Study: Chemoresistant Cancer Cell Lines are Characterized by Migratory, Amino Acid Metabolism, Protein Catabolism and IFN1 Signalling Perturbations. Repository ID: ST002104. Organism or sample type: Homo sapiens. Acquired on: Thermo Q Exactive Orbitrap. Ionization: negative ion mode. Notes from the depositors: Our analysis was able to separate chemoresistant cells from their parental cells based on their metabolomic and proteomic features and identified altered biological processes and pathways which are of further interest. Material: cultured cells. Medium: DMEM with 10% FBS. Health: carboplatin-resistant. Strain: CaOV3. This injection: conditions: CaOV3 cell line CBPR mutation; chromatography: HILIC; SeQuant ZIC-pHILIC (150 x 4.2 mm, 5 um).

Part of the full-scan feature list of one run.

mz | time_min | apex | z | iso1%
258.1525 | 3.45 | 1.2e6 | - | -
489.3026 | 3.45 | 9.6e5 | - | -
371.2988 | 3.46 | 3.6e6 | 2 | 52
447.2170 | 3.46 | 2.8e6 | - | -
244.1373 | 3.46 | 1.7e6 | - | -
192.6551 | 3.46 | 1.2e6 | - | -
267.1961 | 3.46 | 1.1e6 | - | -
572.1259 | 3.46 | 1.0e6 | - | -
96.3248 | 3.46 | 6.5e5 | - | -
255.2784 | 3.48 | 3.7e6 | - | -
357.7842 | 3.48 | 3.1e6 | 2 | 29
205.1594 | 3.48 | 2.8e6 | - | -
192.1623 | 3.48 | 2.2e6 | - | -
192.1260 | 3.48 | 2.1e6 | - | -
192.1737 | 3.48 | 2.0e6 | - | -
483.1940 | 3.48 | 1.4e6 | - | -
816.5399 | 3.48 | 1.3e6 | - | -
345.2638 | 3.49 | 2.0e6 | - | -
522.2833 | 3.49 | 1.9e6 | - | -
192.1675 | 3.49 | 1.6e6 | - | -
191.1364 | 3.49 | 1.4e6 | - | -
183.1605 | 3.51 | 2.1e6 | - | -
233.1542 | 3.51 | 1.4e6 | - | -
391.2883 | 3.51 | 1.0e6 | - | -
183.1072 | 3.52 | 1.2e6 | - | -
199.1336 | 3.54 | 2.4e6 | - | -
460.9010 | 3.54 | 1.4e6 | - | -
760.5486 | 3.54 | 1.4e6 | - | -
348.2838 | 3.54 | 1.3e6 | - | -
331.2761 | 3.54 | 1.2e6 | - | -
329.2504 | 3.54 | 1.0e6 | - | -
301.2377 | 3.54 | 1.0e6 | - | -
558.3910 | 3.54 | 9.5e5 | - | -
288.1272 | 3.55 | 4.2e6 | - | -
272.0719 | 3.55 | 1.4e6 | - | -
186.1578 | 3.55 | 1.1e6 | - | -
373.9660 | 3.55 | 1.1e6 | - | -
261.0489 | 3.55 | 9.6e5 | - | -
269.1391 | 3.57 | 1.7e6 | - | -
243.1965 | 3.57 | 1.5e6 | - | -
